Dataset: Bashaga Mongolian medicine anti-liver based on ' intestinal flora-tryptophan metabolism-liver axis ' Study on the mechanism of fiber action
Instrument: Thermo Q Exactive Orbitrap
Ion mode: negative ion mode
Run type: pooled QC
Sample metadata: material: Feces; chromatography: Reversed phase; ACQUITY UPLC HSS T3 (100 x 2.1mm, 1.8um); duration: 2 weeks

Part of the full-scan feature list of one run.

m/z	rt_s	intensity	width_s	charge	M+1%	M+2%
543.390	458	3.7e5	7	-	-	-
601.247	458	2.3e5	9	-	-	-
501.322	458	1.7e5	9	-	-	-
578.218	458	1.6e5	11	-	-	-
483.312	458	1.3e5	9	-	-	-
546.282	458	1.1e5	17	-	-	-
581.332	458	1.0e5	22	-	-	-
563.271	458	9.0e4	15	-	-	-
578.318	458	5.8e4	7	-	-	-
565.372	458	3.8e4	15	-	-	-
306.868	458	3.8e4	26	-	-	-
309.856	458	3.3e4	20	-	-	-
618.154	458	3.3e4	13	-	-	-
205.923	458	3.2e4	26	-	-	-
355.849	458	3.1e4	26	-	-	-
208.936	458	3.1e4	54	-	-	-
499.308	458	3.0e4	22	-	-	-
328.827	458	2.6e4	20	-	-	-
326.846	458	2.6e4	17	-	-	-
433.332	460	1.3e5	11	-	-	-
624.352	460	1.2e5	9	-	-	-
362.875	460	1.2e5	113	-	-	-
343.249	460	9.1e4	13	-	-	-
116.931	460	4.2e4	26	-	-	-
497.348	460	3.3e4	17	-	-	-
343.820	460	3.1e4	17	-	-	-
536.208	463	2.8e5	9	-	-	-
504.271	463	2.0e5	7	-	-	-
469.295	463	1.9e5	24	1	29	-
725.396	463	1.8e5	11	1	35	-
521.261	463	1.3e5	9	-	-	-
453.322	463	7.4e4	48	-	-	-
487.343	463	5.3e4	20	-	-	-
484.789	463	4.6e4	37	-	-	-
489.322	463	3.9e4	13	-	-	-
521.293	463	3.7e4	9	-	-	-
170.870	463	2.7e4	41	-	-	-
227.934	463	2.6e4	31	-	-	-
234.855	463	2.4e4	22	-	-	-
683.385	465	2.2e5	9	-	-	-
540.303	465	1.0e5	13	-	-	-
598.300	465	5.4e4	20	-	-	-
511.268	465	4.9e4	20	-	-	-
493.353	465	4.5e4	37	-	-	-
609.213	465	3.8e4	22	-	-	-
447.348	465	3.8e4	11	-	-	-
513.286	465	3.7e4	17	-	-	-
249.892	465	3.3e4	30	-	-	-
277.145	465	3.0e4	11	-	-	-
295.922	465	2.3e4	17	-	-	-
243.196	467	1.9e5	11	-	-	-
335.259	467	1.6e5	7	-	-	-
176.836	467	1.2e5	57	-	-	-
451.343	467	1.2e5	13	-	-	-
495.315	467	1.1e5	11	-	-	-
604.195	467	9.9e4	9	-	-	-
461.328	467	9.0e4	15	-	-	-
489.359	467	8.7e4	15	-	-	-
161.884	467	3.9e4	33	-	-	-
299.919	467	3.2e4	17	-	-	-
363.876	467	3.0e4	20	-	-	-
224.803	467	2.9e4	28	-	-	-
259.878	467	2.8e4	28	-	-	-
260.863	467	2.4e4	24	-	-	-
455.242	469	3.0e5	11	1	20	-
634.333	469	2.4e5	9	-	-	-
556.317	469	2.2e5	9	-	-	-
595.289	469	2.0e5	11	1	36	-
506.324	469	1.9e5	9	-	-	-
638.276	469	1.9e5	9	1	43	-
271.228	469	1.5e5	9	-	-	-
503.338	469	1.4e5	9	-	-	-
198.808	469	1.4e5	13	-	-	-
666.271	469	1.4e5	9	-	-	-
371.153	469	9.4e4	7	-	-	-
164.835	469	8.7e4	44	-	-	-
419.280	469	8.5e4	13	-	-	-
200.805	469	8.3e4	22	-	-	-
712.276	469	7.6e4	11	-	-	-
655.345	469	5.5e4	22	-	-	-
209.918	469	4.6e4	28	-	-	-
483.273	469	4.5e4	15	-	-	-
277.770	469	3.2e4	13	-	-	-
366.210	471	1.7e5	7	-	-	-
437.312	471	1.3e5	9	-	-	-
361.238	471	1.2e5	9	-	-	-
293.249	471	5.5e4	9	-	-	-
243.790	471	3.6e4	46	-	-	-
637.431	471	3.4e4	28	-	-	-
129.935	471	3.4e4	39	-	-	-
220.834	471	3.4e4	28	-	-	-
158.978	471	3.0e4	17	-	-	-
603.426	471	2.8e4	15	-	-	-
561.327	474	3.6e5	9	-	-	-
373.238	474	2.9e5	7	-	-	-
405.301	474	2.4e5	15	-	-	-
493.301	474	2.3e5	9	-	-	-
526.351	474	2.1e5	9	-	-	-
524.335	474	1.7e5	9	-	-	-
247.170	474	1.4e5	9	-	-	-
557.273	474	1.1e5	15	1	35	-
385.237	474	7.9e4	7	-	-	-
443.316	474	2.9e4	33	-	-	-
229.900	474	2.4e4	15	-	-	-
188.912	474	2.4e4	37	-	-	-
225.149	474	2.3e4	24	-	-	-
399.254	476	1.3e5	7	-	-	-
215.868	476	5.7e4	61	-	-	-
155.896	476	5.4e4	96	-	-	-
655.478	476	4.9e4	31	-	-	-
225.897	476	4.7e4	39	-	-	-
456.051	476	4.4e4	11	-	-	-
393.137	476	4.3e4	13	-	-	-
185.925	476	4.0e4	30	-	-	-
607.331	476	3.9e4	9	-	-	-
248.922	476	3.4e4	74	-	-	-
347.226	476	2.8e4	44	-	-	-
471.348	478	2.6e5	9	-	-	-
265.217	478	1.0e5	17	-	-	-
219.845	478	8.5e4	44	-	-	-
237.061	478	2.5e4	37	-	-	-
375.254	480	5.0e5	9	1	24	-
453.301	480	4.9e5	6	-	-	-
566.218	480	2.7e5	11	1	25	-
295.736	480	2.4e5	41	-	-	-
497.289	480	1.6e5	39	-	-	-
534.281	480	1.5e5	11	-	-	-
463.343	480	1.0e5	17	-	-	-
396.161	480	8.1e4	15	-	-	-
457.296	480	7.2e4	11	-	-	-
434.134	480	6.5e4	13	-	-	-
325.184	480	5.9e4	68	-	-	-
363.221	480	5.2e4	9	-	-	-
549.379	480	4.0e4	28	-	-	-
352.171	480	3.4e4	20	-	-	-
458.085	482	5.5e5	11	1	19	66
543.098	482	4.8e5	11	1	27	23
106.040	482	3.3e5	13	-	-	-
380.166	482	2.8e5	9	-	-	-
465.156	482	2.6e5	9	1	24	-
442.166	482	2.2e5	11	1	30	-
497.094	482	2.2e5	11	1	24	-
414.158	482	2.2e5	9	-	-	-
432.137	482	2.1e5	11	-	-	-
440.150	482	2.0e5	11	-	-	-
416.143	482	2.0e5	11	1	34	36
449.127	482	1.6e5	15	-	-	-
482.146	482	1.5e5	9	-	-	-
438.171	482	1.5e5	11	1	39	-
255.196	482	1.5e5	6	-	-	-
464.316	482	1.5e5	9	1	44	-
395.173	482	1.5e5	11	-	-	-
560.088	482	1.4e5	11	1	31	-
577.078	482	1.3e5	11	-	-	-
445.174	482	1.3e5	11	-	-	-
479.154	482	1.2e5	9	-	-	-
429.300	482	1.2e5	9	-	-	-
485.327	482	1.1e5	13	-	-	-
433.218	482	1.1e5	11	-	-	-
459.156	482	1.1e5	11	-	-	-
562.224	482	1.1e5	9	-	-	-
462.079	482	1.1e5	11	-	-	-
331.231	482	1.1e5	15	-	-	-
504.310	482	1.0e5	6	-	-	-
177.844	482	8.9e4	11	-	-	-
179.841	482	8.3e4	11	-	-	-
550.059	482	7.8e4	11	-	-	-
533.069	482	7.6e4	9	-	-	-
244.896	482	6.5e4	78	-	-	-
426.102	482	6.0e4	17	-	-	-
279.767	482	5.4e4	41	-	-	-
120.897	482	5.3e4	15	-	-	-
209.833	482	5.0e4	59	-	-	-
130.040	482	4.8e4	13	-	-	-
611.086	482	4.7e4	9	-	-	-
427.201	482	4.2e4	13	-	-	-
565.081	482	4.1e4	9	-	-	-
197.798	482	2.8e4	22	-	-	-
293.212	484	3.6e5	11	1	18	-
473.327	484	1.3e5	9	1	34	-
541.102	484	6.6e4	20	-	-	-
343.229	484	6.2e4	22	-	-	-
530.286	484	5.7e4	9	-	-	-
689.028	484	5.5e4	11	-	-	-
439.142	484	5.3e4	17	-	-	-
479.281	484	4.4e4	33	-	-	-
455.242	487	5.1e5	13	1	22	-
281.158	487	3.0e5	7	-	-	-
601.411	487	2.6e5	11	1	48	-
439.285	487	1.1e5	13	-	-	-
461.364	487	6.0e4	17	-	-	-
508.372	487	3.1e4	20	-	-	-
154.868	487	2.7e4	35	-	-	-
451.343	489	1.8e5	11	1	27	-
568.357	489	1.4e5	11	-	-	-
277.144	489	8.6e4	9	-	-	-
596.192	489	7.0e4	9	-	-	-
513.253	489	6.5e4	9	-	-	-
498.292	489	6.2e4	46	-	-	-
459.312	489	4.7e4	17	-	-	-
